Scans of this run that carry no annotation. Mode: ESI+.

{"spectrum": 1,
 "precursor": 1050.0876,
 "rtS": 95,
 "mz": [129.047, 321.232, 739.674, 739.901, 900.536, 941.640, 944.041],
 "rel_int": [1.000, 0.213, 0.154, 0.037, 0.298, 0.144, 0.186]}

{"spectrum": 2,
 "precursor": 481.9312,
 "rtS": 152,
 "mz": [213.000, 229.151, 231.980, 310.957, 339.195, 342.173, 353.187, 367.203, 367.702, 368.191, 368.871, 369.185, 389.389, 393.972, 399.723, 400.188, 401.196, 424.872, 432.952, 456.257, 464.273, 465.740],
 "rel_int": [0.311, 1.000, 0.311, 0.345, 0.333, 0.305, 0.311, 0.350, 0.362, 0.305, 0.390, 0.373, 0.373, 0.328, 0.412, 0.390, 0.339, 0.339, 0.299, 0.328, 0.311, 0.316]}

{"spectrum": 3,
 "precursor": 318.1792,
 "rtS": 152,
 "mz": [110.067, 118.077, 129.064, 129.091, 162.111, 164.116, 166.051, 171.109, 173.120, 183.104, 199.108, 225.110, 228.108, 237.132, 238.138, 251.142, 253.119, 261.809, 267.866, 276.155, 309.100, 316.316],
 "rel_int": [0.296, 0.258, 0.472, 0.258, 0.358, 0.415, 0.409, 0.264, 0.390, 0.251, 0.271, 0.264, 0.352, 1.000, 0.327, 0.340, 0.421, 0.277, 0.308, 0.283, 0.258, 0.296]}

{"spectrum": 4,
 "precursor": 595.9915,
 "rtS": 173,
 "mz": [188.061, 191.094, 204.054, 247.122, 259.080, 265.962, 300.156, 327.031, 334.911, 337.106, 362.919, 466.196, 489.250, 494.253, 526.553, 534.899, 537.769, 549.235, 559.903, 586.215, 593.729, 594.302],
 "rel_int": [0.700, 0.643, 0.486, 0.671, 0.628, 0.457, 0.714, 0.586, 0.657, 0.528, 0.628, 0.743, 0.857, 1.000, 0.586, 0.886, 0.586, 0.457, 0.657, 0.628, 0.614, 0.671]}

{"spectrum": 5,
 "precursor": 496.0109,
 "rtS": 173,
 "mz": [71.929, 146.053, 173.121, 188.070, 189.069, 200.128, 201.123, 205.096, 215.139, 226.944, 235.111, 273.155, 296.136, 314.902, 338.855, 363.207, 387.859, 396.056, 409.910, 419.182, 428.237, 467.253],
 "rel_int": [0.611, 0.469, 0.593, 1.000, 0.372, 0.310, 0.496, 0.460, 0.522, 0.558, 0.584, 0.363, 0.496, 0.672, 0.354, 0.425, 0.363, 0.319, 0.372, 0.442, 0.319, 0.425]}

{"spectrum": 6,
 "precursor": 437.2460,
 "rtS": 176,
 "mz": [110.064, 119.039, 120.076, 129.096, 158.960, 160.033, 164.927, 166.053, 197.122, 231.117, 235.127, 239.137, 241.082, 253.924, 258.151, 329.919, 373.186, 379.225, 390.868, 403.135, 405.190, 437.240],
 "rel_int": [0.290, 0.285, 0.215, 0.247, 0.237, 0.215, 0.269, 0.215, 0.296, 0.274, 0.242, 0.371, 0.242, 0.226, 0.220, 0.226, 0.247, 0.210, 0.220, 0.376, 0.285, 1.000]}

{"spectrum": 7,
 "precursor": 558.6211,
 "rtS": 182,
 "mz": [188.071, 189.069, 205.102, 251.104, 313.675, 384.107, 406.202, 406.883, 437.883, 450.243, 452.877, 468.208, 482.251, 484.920, 522.906, 534.820, 539.247, 547.995, 550.905, 555.805, 556.599, 556.923],
 "rel_int": [0.448, 0.328, 0.351, 0.358, 0.336, 0.515, 0.455, 0.388, 0.381, 0.388, 0.515, 0.366, 0.328, 0.343, 0.366, 0.381, 0.485, 0.492, 0.455, 0.343, 0.500, 1.000]}

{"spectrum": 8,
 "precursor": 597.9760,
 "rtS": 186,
 "mz": [123.938, 188.066, 201.013, 201.081, 205.090, 216.915, 229.164, 243.933, 318.173, 365.196, 400.220, 419.875, 428.220, 443.735, 452.212, 459.877, 479.137, 520.589, 526.292, 529.812, 530.793, 559.248],
 "rel_int": [0.306, 1.000, 0.274, 0.290, 0.382, 0.231, 0.323, 0.280, 0.317, 0.317, 0.280, 0.414, 0.253, 0.258, 0.339, 0.479, 0.242, 0.269, 0.274, 0.280, 0.226, 0.231]}

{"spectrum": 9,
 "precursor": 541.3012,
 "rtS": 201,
 "mz": [110.060, 130.844, 169.094, 251.152, 259.159, 285.187, 286.171, 287.180, 349.678, 390.701, 398.703, 407.786, 412.860, 417.867, 424.232, 431.173, 437.190, 438.229, 447.717, 468.789, 482.465, 528.249],
 "rel_int": [0.193, 0.197, 0.402, 0.277, 0.197, 0.208, 1.000, 0.193, 0.193, 0.261, 0.458, 0.193, 0.201, 0.239, 0.201, 0.193, 0.261, 0.231, 0.227, 0.205, 0.197, 0.242]}

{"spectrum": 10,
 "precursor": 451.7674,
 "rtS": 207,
 "mz": [128.096, 143.120, 173.123, 201.120, 202.084, 236.144, 237.028, 254.159, 279.165, 293.158, 302.103, 326.700, 329.172, 351.687, 352.197, 367.374, 373.240, 397.221, 401.210, 418.506, 421.238, 422.079],
 "rel_int": [0.233, 0.199, 1.000, 0.277, 0.243, 0.209, 0.267, 0.685, 0.311, 0.272, 0.219, 0.340, 0.204, 0.330, 0.413, 0.291, 0.209, 0.223, 0.257, 0.209, 0.228, 0.325]}

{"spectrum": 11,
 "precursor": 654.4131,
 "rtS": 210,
 "mz": [129.111, 173.120, 175.119, 185.161, 204.119, 218.106, 220.930, 227.166, 240.192, 261.151, 290.100, 292.018, 349.201, 382.210, 437.189, 438.195, 455.204, 462.530, 463.240, 529.254, 586.335, 639.749],
 "rel_int": [0.119, 0.142, 0.176, 0.128, 0.151, 0.131, 0.165, 0.151, 0.111, 0.136, 0.168, 0.170, 0.139, 0.114, 1.000, 0.335, 0.168, 0.182, 0.148, 0.116, 0.119, 0.125]}

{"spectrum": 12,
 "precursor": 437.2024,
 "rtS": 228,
 "mz": [119.078, 120.072, 199.082, 236.144, 268.935, 268.984, 269.134, 281.136, 283.928, 303.116, 306.921, 330.190, 332.075, 332.131, 336.179, 349.082, 354.102, 372.674, 376.035, 425.187, 432.078],
 "rel_int": [0.500, 0.605, 0.579, 0.631, 0.303, 0.145, 0.776, 0.408, 0.303, 0.526, 0.644, 0.802, 0.973, 0.447, 0.644, 0.460, 0.789, 1.000, 0.447, 0.474, 0.526]}

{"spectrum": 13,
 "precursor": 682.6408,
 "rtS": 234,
 "mz": [107.960, 118.083, 123.042, 147.067, 170.041, 201.083, 203.123, 234.106, 235.105, 245.028, 285.160, 409.853, 437.179, 438.195, 494.792, 501.261, 533.215, 534.286, 545.190, 551.806, 596.777, 615.854],
 "rel_int": [0.310, 0.338, 0.393, 1.000, 0.310, 0.338, 0.365, 0.393, 0.324, 0.290, 0.359, 0.283, 0.338, 0.303, 0.310, 0.317, 0.283, 0.345, 0.407, 0.421, 0.407, 0.303]}

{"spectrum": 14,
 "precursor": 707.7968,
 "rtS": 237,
 "mz": [215.125, 252.139, 277.098, 291.155, 374.363, 380.866, 437.183, 447.011, 453.152, 467.786, 494.784, 508.755, 573.228, 587.347, 608.082, 614.827, 629.920, 643.600, 643.782, 649.717, 651.843, 679.105],
 "rel_int": [1.000, 0.433, 0.533, 0.411, 0.689, 0.344, 0.433, 0.678, 0.511, 0.433, 0.622, 0.478, 0.511, 0.478, 0.544, 0.444, 0.367, 0.433, 0.400, 0.600, 0.711, 0.355]}

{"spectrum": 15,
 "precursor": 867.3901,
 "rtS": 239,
 "mz": [134.994, 244.950, 312.696, 323.211, 401.240, 453.163, 455.166, 456.168, 557.035, 566.698, 570.294, 632.955, 633.801, 724.564, 729.677, 749.740, 751.676, 780.074, 786.471, 790.024, 797.176, 804.704],
 "rel_int": [0.126, 0.157, 0.130, 0.173, 0.154, 1.000, 0.201, 0.398, 0.114, 0.106, 0.138, 0.197, 0.165, 0.146, 0.146, 0.114, 0.209, 0.181, 0.094, 0.189, 0.197, 0.134]}

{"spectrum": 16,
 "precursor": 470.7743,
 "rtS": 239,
 "mz": [173.118, 185.093, 208.767, 217.076, 229.149, 254.152, 263.140, 268.221, 279.168, 294.099, 312.165, 313.146, 335.002, 357.184, 373.182, 384.196, 388.892, 403.155, 419.255, 424.982, 434.232, 460.218],
 "rel_int": [0.350, 0.750, 0.617, 0.683, 0.750, 0.667, 0.850, 0.517, 0.617, 0.417, 0.650, 0.717, 0.583, 0.717, 0.850, 0.800, 0.533, 0.750, 0.817, 0.583, 1.000, 0.667]}

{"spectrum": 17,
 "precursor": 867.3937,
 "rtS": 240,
 "mz": [129.977, 171.072, 218.074, 379.213, 431.235, 437.176, 438.183, 451.201, 453.166, 453.226, 454.170, 485.196, 596.845, 614.905, 634.332, 650.259, 686.716, 696.810, 705.022, 715.313, 746.736, 751.817],
 "rel_int": [0.192, 0.171, 0.145, 0.150, 0.141, 0.154, 0.197, 0.179, 1.000, 0.175, 0.607, 0.145, 0.154, 0.137, 0.209, 0.137, 0.162, 0.162, 0.171, 0.150, 0.137, 0.162]}

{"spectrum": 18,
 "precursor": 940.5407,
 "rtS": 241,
 "mz": [234.106, 303.120, 310.206, 347.226, 363.214, 372.195, 415.240, 439.200, 496.861, 578.858, 585.237, 619.824, 657.815, 691.767, 702.762, 707.861, 709.863, 805.792, 814.598, 824.349, 830.781, 854.552],
 "rel_int": [0.786, 0.714, 0.696, 0.696, 0.786, 0.679, 0.714, 0.696, 0.893, 1.000, 0.804, 0.911, 0.786, 0.839, 0.696, 0.768, 0.839, 0.911, 0.732, 0.911, 0.946, 0.786]}

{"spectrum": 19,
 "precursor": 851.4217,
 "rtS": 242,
 "mz": [130.097, 143.073, 270.976, 333.002, 364.433, 437.193, 438.193, 439.201, 455.191, 494.859, 533.731, 672.397, 686.832, 689.713, 693.396, 699.871, 702.109, 703.787, 708.418, 728.425, 785.663, 807.986],
 "rel_int": [0.242, 0.187, 0.228, 0.173, 0.210, 1.000, 0.489, 0.155, 0.201, 0.169, 0.260, 0.192, 0.164, 0.164, 0.265, 0.178, 0.192, 0.196, 0.169, 0.260, 0.169, 0.288]}

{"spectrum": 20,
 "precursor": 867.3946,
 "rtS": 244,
 "mz": [129.046, 216.130, 218.247, 226.111, 380.136, 419.679, 437.186, 452.788, 453.160, 453.224, 454.160, 456.733, 473.185, 541.740, 596.952, 618.794, 630.974, 643.272, 689.655, 720.222, 772.037, 863.959],
 "rel_int": [0.264, 0.217, 0.162, 0.174, 0.149, 0.268, 0.340, 0.157, 1.000, 0.196, 0.192, 0.247, 0.145, 0.204, 0.251, 0.136, 0.174, 0.140, 0.192, 0.174, 0.174, 0.234]}

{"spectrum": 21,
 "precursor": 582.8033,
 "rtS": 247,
 "mz": [68.909, 173.074, 209.006, 218.909, 226.941, 243.936, 274.171, 289.921, 295.083, 330.943, 363.203, 392.185, 401.073, 430.100, 437.186, 480.418, 482.251, 514.817, 522.479, 524.491, 541.291, 564.899],
 "rel_int": [0.641, 0.797, 0.735, 0.766, 0.657, 0.813, 0.609, 0.703, 0.797, 0.641, 0.782, 0.813, 0.657, 0.641, 0.797, 0.609, 1.000, 0.625, 0.813, 0.657, 0.797, 0.641]}

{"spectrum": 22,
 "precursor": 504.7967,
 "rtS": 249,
 "mz": [159.105, 173.123, 185.156, 201.122, 210.086, 231.150, 254.114, 289.149, 313.146, 316.147, 330.711, 339.206, 374.222, 384.215, 384.731, 391.199, 442.843, 443.966, 455.225, 456.241, 475.772, 501.773],
 "rel_int": [0.522, 1.000, 0.719, 0.488, 0.312, 0.347, 0.317, 0.292, 0.286, 0.507, 0.322, 0.563, 0.362, 0.312, 0.327, 0.382, 0.302, 0.367, 0.352, 0.392, 0.302, 0.327]}

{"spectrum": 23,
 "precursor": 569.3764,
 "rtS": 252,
 "mz": [107.956, 183.147, 201.137, 225.131, 229.115, 229.150, 230.147, 265.161, 297.171, 325.264, 351.843, 405.764, 437.190, 438.204, 441.326, 454.300, 455.303, 455.811, 474.952, 506.670, 552.289, 556.354],
 "rel_int": [0.199, 0.172, 0.222, 0.222, 0.594, 1.000, 0.180, 0.188, 0.207, 0.199, 0.180, 0.222, 0.195, 0.253, 0.188, 0.188, 0.257, 0.199, 0.195, 0.226, 0.188, 0.238]}

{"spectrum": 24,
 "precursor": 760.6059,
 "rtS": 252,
 "mz": [120.074, 129.100, 154.828, 184.070, 185.069, 253.142, 295.161, 326.201, 337.165, 360.188, 390.206, 398.245, 399.067, 420.703, 422.096, 454.162, 556.082, 574.511, 603.303, 610.287, 642.718, 652.769],
 "rel_int": [0.303, 0.312, 0.206, 1.000, 0.211, 0.252, 0.216, 0.293, 0.239, 0.211, 0.193, 0.257, 0.234, 0.266, 0.261, 0.261, 0.193, 0.206, 0.193, 0.202, 0.197, 0.234]}

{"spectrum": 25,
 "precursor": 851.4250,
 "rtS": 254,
 "mz": [179.218, 297.147, 388.165, 393.285, 420.205, 437.026, 437.194, 438.194, 439.202, 440.702, 462.260, 477.257, 506.173, 563.784, 629.795, 634.998, 658.387, 702.815, 704.631, 792.407, 808.998, 846.389],
 "rel_int": [0.063, 0.088, 0.119, 0.078, 0.073, 0.067, 1.000, 0.190, 0.065, 0.076, 0.101, 0.063, 0.086, 0.068, 0.067, 0.063, 0.063, 0.072, 0.075, 0.089, 0.067, 0.086]}

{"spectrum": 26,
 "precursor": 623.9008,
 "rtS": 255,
 "mz": [89.080, 114.036, 157.089, 171.114, 172.047, 185.093, 187.136, 188.140, 189.137, 215.136, 217.131, 235.105, 292.150, 302.164, 339.166, 357.176, 388.933, 437.191, 444.238, 454.249, 502.799, 557.927],
 "rel_int": [0.276, 0.265, 0.304, 0.332, 0.370, 0.276, 1.000, 0.326, 0.332, 0.779, 0.249, 0.359, 0.287, 0.271, 0.293, 0.254, 0.282, 0.437, 0.282, 0.243, 0.243, 0.365]}

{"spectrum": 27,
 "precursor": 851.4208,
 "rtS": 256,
 "mz": [101.062, 126.053, 129.046, 160.105, 229.794, 236.728, 268.153, 427.479, 436.988, 437.187, 438.196, 439.191, 488.163, 503.218, 562.272, 615.112, 648.403, 656.320, 662.983, 679.991, 727.645, 788.944],
 "rel_int": [0.128, 0.098, 0.092, 0.100, 0.111, 0.096, 0.121, 0.096, 0.109, 1.000, 0.485, 0.119, 0.094, 0.092, 0.117, 0.117, 0.113, 0.103, 0.105, 0.103, 0.092, 0.123]}

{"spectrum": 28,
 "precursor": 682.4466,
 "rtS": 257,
 "mz": [136.069, 181.079, 198.079, 207.091, 217.122, 248.108, 268.211, 308.880, 314.200, 435.492, 437.187, 438.201, 439.204, 470.324, 479.241, 486.270, 502.799, 516.262, 536.924, 579.288, 583.116, 642.505],
 "rel_int": [0.166, 0.176, 0.192, 0.179, 0.152, 0.182, 0.126, 0.166, 0.132, 0.149, 1.000, 0.523, 0.142, 0.126, 0.195, 0.136, 0.136, 0.192, 0.159, 0.146, 0.156, 0.162]}

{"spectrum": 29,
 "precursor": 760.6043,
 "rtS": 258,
 "mz": [79.115, 132.074, 184.067, 185.069, 204.085, 231.165, 237.139, 301.221, 306.134, 343.183, 347.227, 349.161, 429.114, 437.195, 472.216, 482.955, 589.891, 614.348, 676.696, 723.194, 748.891, 757.528],
 "rel_int": [0.099, 0.083, 1.000, 0.093, 0.125, 0.095, 0.138, 0.087, 0.083, 0.083, 0.136, 0.081, 0.113, 0.144, 0.083, 0.172, 0.109, 0.083, 0.079, 0.121, 0.087, 0.105]}

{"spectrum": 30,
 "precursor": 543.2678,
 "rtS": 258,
 "mz": [119.093, 158.060, 188.061, 195.161, 240.123, 243.889, 251.085, 266.933, 303.179, 306.141, 390.163, 395.941, 401.834, 434.845, 437.191, 438.188, 439.196, 447.848, 468.815, 495.253, 536.750, 538.281],
 "rel_int": [0.168, 0.112, 0.121, 0.171, 0.127, 0.158, 0.115, 0.124, 0.155, 0.168, 0.130, 0.118, 0.118, 0.134, 1.000, 0.382, 0.112, 0.146, 0.137, 0.124, 0.152, 0.161]}

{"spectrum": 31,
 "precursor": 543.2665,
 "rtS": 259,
 "mz": [127.065, 132.899, 171.114, 179.048, 185.115, 225.060, 243.151, 265.955, 283.148, 287.720, 292.937, 304.112, 316.837, 329.876, 344.193, 358.856, 386.841, 420.870, 437.191, 438.196, 439.190, 535.336],
 "rel_int": [0.218, 0.165, 0.115, 0.169, 0.149, 0.138, 0.134, 0.153, 0.165, 0.100, 0.134, 0.188, 0.169, 0.207, 0.146, 0.245, 0.161, 0.180, 1.000, 0.632, 0.211, 0.096]}

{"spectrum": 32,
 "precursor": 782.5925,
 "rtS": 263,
 "mz": [133.013, 146.111, 146.971, 184.068, 187.137, 213.154, 224.138, 372.986, 440.857, 444.125, 459.126, 499.161, 577.624, 583.635, 588.968, 601.828, 660.451, 662.774, 663.035, 663.266, 692.971, 726.133],
 "rel_int": [0.168, 0.139, 0.168, 1.000, 0.190, 0.143, 0.176, 0.154, 0.161, 0.161, 0.139, 0.176, 0.139, 0.154, 0.223, 0.245, 0.146, 0.198, 0.201, 0.238, 0.157, 0.198]}

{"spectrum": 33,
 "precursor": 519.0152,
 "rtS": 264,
 "mz": [104.098, 110.888, 152.080, 166.053, 270.007, 320.893, 332.969, 348.845, 358.972, 361.049, 437.105, 438.200, 443.006, 449.757, 454.983, 463.274, 466.977, 473.557, 489.491, 507.539, 507.992, 516.488],
 "rel_int": [0.365, 0.365, 0.452, 0.365, 0.365, 0.294, 0.365, 0.492, 0.365, 0.302, 0.365, 0.437, 1.000, 0.500, 0.373, 0.428, 0.365, 0.397, 0.302, 0.325, 0.302, 0.349]}

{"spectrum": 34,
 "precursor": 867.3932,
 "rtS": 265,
 "mz": [129.163, 247.044, 287.129, 437.218, 438.194, 438.204, 452.300, 453.165, 453.216, 453.346, 454.167, 455.165, 456.164, 458.231, 596.796, 624.856, 701.745, 711.120, 727.614, 734.677, 753.760, 776.709],
 "rel_int": [0.073, 0.046, 0.047, 0.066, 0.064, 0.046, 0.062, 1.000, 0.079, 0.046, 0.253, 0.100, 0.201, 0.047, 0.054, 0.081, 0.053, 0.058, 0.049, 0.056, 0.047, 0.057]}

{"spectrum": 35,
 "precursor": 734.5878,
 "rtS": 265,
 "mz": [110.060, 116.064, 183.961, 184.068, 185.073, 186.073, 229.975, 264.895, 267.157, 294.102, 301.131, 316.174, 348.143, 363.199, 403.111, 437.189, 440.205, 464.972, 538.858, 556.940, 612.091, 622.794],
 "rel_int": [0.259, 0.277, 0.349, 1.000, 0.283, 0.355, 0.211, 0.217, 0.325, 0.349, 0.229, 0.217, 0.259, 0.265, 0.337, 0.668, 0.301, 0.253, 0.283, 0.229, 0.211, 0.259]}

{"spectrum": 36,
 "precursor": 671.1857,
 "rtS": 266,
 "mz": [185.156, 217.111, 219.062, 240.132, 333.194, 437.193, 438.195, 453.164, 454.173, 459.057, 498.494, 510.771, 518.928, 539.851, 602.897, 607.091, 621.385, 628.771, 642.812, 656.137, 657.978, 660.547],
 "rel_int": [0.229, 0.271, 0.135, 0.282, 0.241, 1.000, 0.253, 0.224, 0.247, 0.335, 0.265, 0.135, 0.253, 0.153, 0.177, 0.218, 0.253, 0.247, 0.282, 0.153, 0.171, 0.118]}

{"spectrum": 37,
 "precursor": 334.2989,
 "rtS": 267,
 "mz": [94.871, 102.083, 108.078, 132.092, 146.111, 181.037, 187.026, 203.957, 210.221, 211.218, 228.227, 229.231, 233.087, 238.885, 257.851, 272.253, 273.257, 290.904, 292.930, 301.086, 313.911, 316.273],
 "rel_int": [0.139, 0.125, 0.099, 0.149, 0.139, 0.099, 0.133, 0.101, 0.141, 0.160, 0.459, 0.227, 0.069, 0.104, 0.045, 1.000, 0.240, 0.088, 0.120, 0.032, 0.115, 0.123]}

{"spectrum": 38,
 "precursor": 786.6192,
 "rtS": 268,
 "mz": [81.893, 118.869, 124.994, 128.949, 173.176, 173.894, 176.089, 184.067, 184.092, 185.071, 294.147, 437.179, 492.785, 521.847, 580.252, 600.496, 642.389, 644.231, 722.840, 763.261, 782.574, 783.559],
 "rel_int": [0.163, 0.168, 0.111, 0.118, 0.135, 0.137, 0.123, 1.000, 0.128, 0.144, 0.149, 0.123, 0.123, 0.135, 0.147, 0.184, 0.123, 0.113, 0.121, 0.163, 0.121, 0.113]}

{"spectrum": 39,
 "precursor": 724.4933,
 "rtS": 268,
 "mz": [126.053, 157.129, 165.070, 166.202, 186.066, 186.170, 217.140, 288.915, 312.249, 337.267, 350.217, 436.182, 437.138, 437.189, 438.181, 452.859, 475.485, 490.804, 522.920, 536.768, 547.757, 662.861],
 "rel_int": [0.166, 0.194, 0.185, 0.151, 0.175, 0.194, 0.169, 0.163, 0.203, 0.209, 0.163, 0.151, 0.157, 1.000, 0.348, 0.157, 0.169, 0.172, 0.175, 0.160, 0.154, 0.157]}

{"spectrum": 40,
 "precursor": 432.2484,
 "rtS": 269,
 "mz": [77.891, 101.064, 104.056, 107.079, 111.035, 115.955, 118.987, 119.080, 135.073, 136.078, 187.102, 269.092, 290.853, 298.208, 299.170, 316.840, 321.200, 331.899, 346.045, 348.830, 352.078, 371.869],
 "rel_int": [0.276, 0.235, 0.213, 0.208, 0.208, 0.213, 0.271, 0.670, 1.000, 0.226, 0.249, 0.271, 0.199, 0.244, 0.186, 0.181, 0.244, 0.177, 0.231, 0.226, 0.217, 0.222]}

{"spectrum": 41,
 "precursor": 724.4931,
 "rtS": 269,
 "mz": [107.960, 112.071, 211.178, 241.098, 289.928, 342.199, 370.968, 380.353, 380.749, 403.023, 434.000, 437.194, 438.193, 472.238, 522.870, 528.870, 545.804, 584.342, 597.823, 631.744, 639.951, 661.106],
 "rel_int": [0.242, 0.212, 0.219, 0.200, 0.154, 0.188, 0.154, 0.169, 0.158, 0.173, 0.200, 1.000, 0.381, 0.161, 0.173, 0.158, 0.181, 0.165, 0.154, 0.192, 0.165, 0.250]}

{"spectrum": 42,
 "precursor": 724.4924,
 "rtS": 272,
 "mz": [146.973, 156.987, 161.084, 184.064, 185.069, 211.053, 226.938, 257.133, 276.714, 313.185, 360.153, 407.039, 418.893, 422.922, 437.189, 438.189, 439.198, 456.197, 511.567, 526.803, 671.303, 722.412],
 "rel_int": [0.169, 0.159, 0.156, 0.146, 0.203, 0.200, 0.176, 0.132, 0.139, 0.210, 0.132, 0.186, 0.180, 0.190, 1.000, 0.671, 0.132, 0.153, 0.190, 0.132, 0.163, 0.153]}

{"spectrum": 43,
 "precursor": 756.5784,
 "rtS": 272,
 "mz": [110.065, 134.994, 184.067, 185.072, 253.018, 311.174, 327.351, 330.125, 340.279, 341.280, 345.205, 352.780, 407.979, 437.186, 438.188, 569.248, 578.255, 647.740, 650.219, 685.820, 696.663, 698.476],
 "rel_int": [0.119, 0.082, 1.000, 0.084, 0.088, 0.099, 0.102, 0.088, 0.310, 0.088, 0.082, 0.109, 0.082, 0.141, 0.151, 0.100, 0.086, 0.086, 0.102, 0.088, 0.093, 0.113]}

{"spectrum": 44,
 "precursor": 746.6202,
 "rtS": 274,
 "mz": [110.063, 120.076, 173.126, 175.939, 184.068, 203.049, 277.151, 283.135, 295.178, 305.150, 334.114, 335.221, 373.263, 392.879, 437.200, 476.180, 498.775, 548.624, 549.608, 596.763, 655.858, 659.291],
 "rel_int": [0.158, 0.154, 0.168, 0.161, 1.000, 0.164, 0.174, 0.178, 0.191, 0.201, 0.178, 0.158, 0.185, 0.178, 0.335, 0.171, 0.201, 0.188, 0.198, 0.148, 0.201, 0.158]}

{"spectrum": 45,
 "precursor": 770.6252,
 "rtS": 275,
 "mz": [113.064, 129.094, 166.179, 184.068, 195.000, 198.085, 226.956, 237.133, 322.811, 356.343, 372.176, 404.211, 414.236, 438.197, 454.186, 467.864, 495.971, 496.286, 526.818, 546.944, 628.753, 767.550],
 "rel_int": [0.152, 0.213, 0.160, 1.000, 0.175, 0.221, 0.205, 0.224, 0.190, 0.156, 0.217, 0.205, 0.179, 0.160, 0.171, 0.186, 0.213, 0.156, 0.240, 0.156, 0.179, 0.171]}

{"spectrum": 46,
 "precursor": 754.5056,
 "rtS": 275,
 "mz": [183.150, 184.067, 213.149, 231.039, 274.188, 339.284, 340.278, 363.289, 364.293, 372.910, 393.187, 437.198, 437.232, 438.196, 577.845, 585.339, 619.785, 623.218, 627.043, 651.108, 671.248, 698.488],
 "rel_int": [0.630, 0.478, 0.435, 0.620, 0.457, 0.402, 1.000, 0.609, 0.424, 0.424, 0.587, 0.924, 0.620, 0.424, 0.533, 0.663, 0.761, 0.500, 0.598, 0.500, 0.630, 0.652]}

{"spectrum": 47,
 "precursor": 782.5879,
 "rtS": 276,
 "mz": [77.047, 121.079, 146.977, 152.812, 166.808, 184.068, 185.075, 252.152, 257.155, 283.142, 351.208, 390.300, 437.186, 453.279, 457.750, 516.593, 567.228, 599.492, 603.538, 632.434, 667.531, 724.499],
 "rel_int": [0.128, 0.106, 0.126, 0.124, 0.104, 1.000, 0.130, 0.113, 0.146, 0.133, 0.104, 0.104, 0.190, 0.111, 0.106, 0.128, 0.108, 0.142, 0.117, 0.106, 0.113, 0.130]}

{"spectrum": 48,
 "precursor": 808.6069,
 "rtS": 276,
 "mz": [99.987, 136.078, 184.069, 253.075, 300.197, 379.202, 392.232, 399.206, 400.905, 438.192, 446.048, 463.223, 484.846, 589.181, 622.978, 625.508, 643.908, 709.318, 712.437, 723.702, 749.510, 750.521],
 "rel_int": [0.308, 0.425, 1.000, 0.356, 0.500, 0.370, 0.349, 0.281, 0.329, 0.418, 0.308, 0.308, 0.390, 0.322, 0.315, 0.493, 0.301, 0.336, 0.281, 0.322, 0.363, 0.288]}

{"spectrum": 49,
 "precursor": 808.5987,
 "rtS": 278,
 "mz": [133.082, 146.976, 184.068, 229.152, 233.142, 383.179, 437.180, 437.217, 438.200, 458.917, 490.910, 565.788, 593.273, 612.219, 699.917, 707.231, 715.961, 718.172, 719.031, 749.495, 749.512, 749.534],
 "rel_int": [0.375, 0.346, 1.000, 0.323, 0.323, 0.331, 0.544, 0.412, 0.353, 0.338, 0.471, 0.397, 0.471, 0.323, 0.360, 0.522, 0.559, 0.331, 0.323, 0.471, 0.412, 0.581]}

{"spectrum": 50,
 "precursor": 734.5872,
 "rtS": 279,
 "mz": [80.918, 104.101, 120.073, 124.992, 184.067, 185.071, 185.129, 186.080, 268.192, 299.095, 319.306, 437.189, 438.192, 440.193, 465.217, 502.170, 549.911, 554.980, 623.122, 633.926, 705.376, 734.577],
 "rel_int": [0.061, 0.072, 0.080, 0.087, 1.000, 0.149, 0.080, 0.062, 0.072, 0.068, 0.067, 0.299, 0.117, 0.077, 0.068, 0.062, 0.071, 0.067, 0.087, 0.064, 0.072, 0.115]}

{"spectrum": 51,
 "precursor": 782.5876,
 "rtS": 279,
 "mz": [104.102, 115.929, 129.093, 140.847, 146.980, 169.098, 184.069, 184.095, 185.067, 231.066, 273.118, 344.190, 370.029, 437.194, 438.191, 551.802, 578.521, 591.366, 615.261, 693.914, 723.482, 724.488],
 "rel_int": [0.072, 0.072, 0.065, 0.071, 0.071, 0.075, 1.000, 0.069, 0.097, 0.064, 0.068, 0.063, 0.062, 0.064, 0.081, 0.064, 0.062, 0.064, 0.103, 0.076, 0.105, 0.069]}

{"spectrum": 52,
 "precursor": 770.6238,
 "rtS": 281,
 "mz": [85.946, 139.058, 184.068, 185.068, 185.160, 207.115, 262.108, 270.187, 280.883, 284.150, 330.111, 339.280, 340.299, 346.038, 437.200, 438.181, 510.255, 625.329, 638.417, 651.681, 710.542, 768.646],
 "rel_int": [0.103, 0.105, 1.000, 0.106, 0.112, 0.095, 0.110, 0.091, 0.082, 0.127, 0.093, 0.097, 0.122, 0.091, 0.089, 0.105, 0.086, 0.089, 0.108, 0.086, 0.084, 0.084]}

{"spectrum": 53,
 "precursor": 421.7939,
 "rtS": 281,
 "mz": [119.041, 129.098, 149.019, 190.912, 216.104, 217.017, 230.274, 250.931, 295.223, 321.201, 322.206, 337.187, 338.207, 339.214, 340.215, 350.191, 350.843, 358.204, 361.045, 375.257, 379.109, 419.296],
 "rel_int": [1.000, 0.350, 0.392, 0.533, 0.342, 0.450, 0.325, 0.300, 0.408, 0.392, 0.542, 0.567, 0.375, 0.950, 0.350, 0.733, 0.375, 0.342, 0.325, 0.375, 0.325, 0.550]}

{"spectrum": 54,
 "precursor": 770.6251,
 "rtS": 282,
 "mz": [104.103, 124.990, 158.958, 163.090, 184.066, 185.070, 240.147, 428.747, 437.193, 437.742, 438.190, 484.202, 506.218, 546.794, 611.727, 632.561, 654.375, 675.242, 683.212, 690.088, 697.456, 767.411],
 "rel_int": [0.115, 0.159, 0.133, 0.180, 1.000, 0.177, 0.136, 0.165, 0.153, 0.106, 0.248, 0.183, 0.130, 0.112, 0.142, 0.147, 0.174, 0.133, 0.121, 0.174, 0.130, 0.136]}

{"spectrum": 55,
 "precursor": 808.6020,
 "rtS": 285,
 "mz": [104.101, 120.961, 184.068, 217.111, 217.137, 227.178, 271.113, 277.121, 327.921, 329.959, 364.197, 396.339, 428.237, 437.193, 438.193, 467.915, 524.268, 535.999, 643.706, 685.752, 692.982, 750.509],
 "rel_int": [0.249, 0.236, 1.000, 0.196, 0.338, 0.204, 0.196, 0.262, 0.196, 0.271, 0.204, 0.302, 0.196, 0.191, 0.289, 0.249, 0.196, 0.231, 0.200, 0.213, 0.204, 0.307]}

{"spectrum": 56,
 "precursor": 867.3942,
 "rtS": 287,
 "mz": [104.104, 167.088, 232.086, 255.861, 259.150, 330.107, 339.261, 359.289, 437.194, 451.218, 451.865, 453.165, 454.170, 455.167, 528.851, 749.706, 828.351],
 "rel_int": [0.040, 0.033, 0.032, 0.032, 0.047, 0.044, 0.035, 0.031, 0.087, 0.031, 0.036, 1.000, 0.301, 0.142, 0.031, 0.031, 0.035]}

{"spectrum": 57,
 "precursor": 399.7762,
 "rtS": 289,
 "mz": [123.104, 135.112, 159.005, 181.023, 194.933, 197.128, 215.172, 228.956, 259.243, 295.185, 301.100, 313.185, 319.192, 320.338, 324.919, 329.955, 339.218, 340.219, 341.239, 349.221, 357.220, 389.102],
 "rel_int": [0.227, 0.278, 0.293, 0.258, 0.268, 0.283, 0.258, 0.283, 0.303, 0.344, 0.242, 0.419, 0.313, 0.252, 0.273, 0.263, 1.000, 0.520, 0.247, 0.394, 0.409, 0.308]}

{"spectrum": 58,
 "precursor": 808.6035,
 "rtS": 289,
 "mz": [107.958, 129.990, 184.066, 185.120, 185.825, 207.995, 239.060, 279.112, 312.186, 389.730, 391.212, 397.347, 437.192, 529.318, 530.866, 543.013, 626.518, 655.882, 720.899, 749.500, 749.587, 750.515],
 "rel_int": [0.156, 0.206, 1.000, 0.138, 0.132, 0.166, 0.156, 0.141, 0.153, 0.153, 0.147, 0.150, 0.224, 0.163, 0.150, 0.135, 0.251, 0.141, 0.144, 0.374, 0.184, 0.261]}

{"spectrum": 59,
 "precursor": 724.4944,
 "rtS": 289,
 "mz": [104.098, 137.075, 155.078, 184.067, 185.073, 309.121, 310.262, 380.718, 395.055, 412.052, 428.245, 437.142, 437.192, 438.196, 439.194, 440.209, 453.171, 463.262, 465.714, 512.242, 602.853, 704.467],
 "rel_int": [0.076, 0.079, 0.087, 0.317, 0.084, 0.076, 0.071, 0.100, 0.090, 0.066, 0.100, 0.084, 1.000, 0.474, 0.093, 0.074, 0.140, 0.108, 0.071, 0.069, 0.074, 0.069]}

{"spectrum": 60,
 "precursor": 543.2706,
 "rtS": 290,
 "mz": [136.071, 163.034, 225.012, 229.158, 242.930, 247.163, 292.902, 303.928, 309.118, 317.173, 339.210, 356.237, 372.847, 383.884, 417.778, 434.240, 437.190, 438.188, 439.204, 465.165, 478.327, 537.843],
 "rel_int": [0.144, 0.106, 0.106, 0.106, 0.101, 0.124, 0.097, 0.115, 0.106, 0.110, 0.130, 0.146, 0.097, 0.121, 0.099, 0.101, 1.000, 0.261, 0.148, 0.130, 0.184, 0.137]}

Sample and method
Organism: Homo sapiens
Mass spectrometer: maXis
Extract: ethyl acetate then methanol
Material: sputum
Clinical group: cystic fibrosis
Study: Old Sputum Longitudinal
Accession: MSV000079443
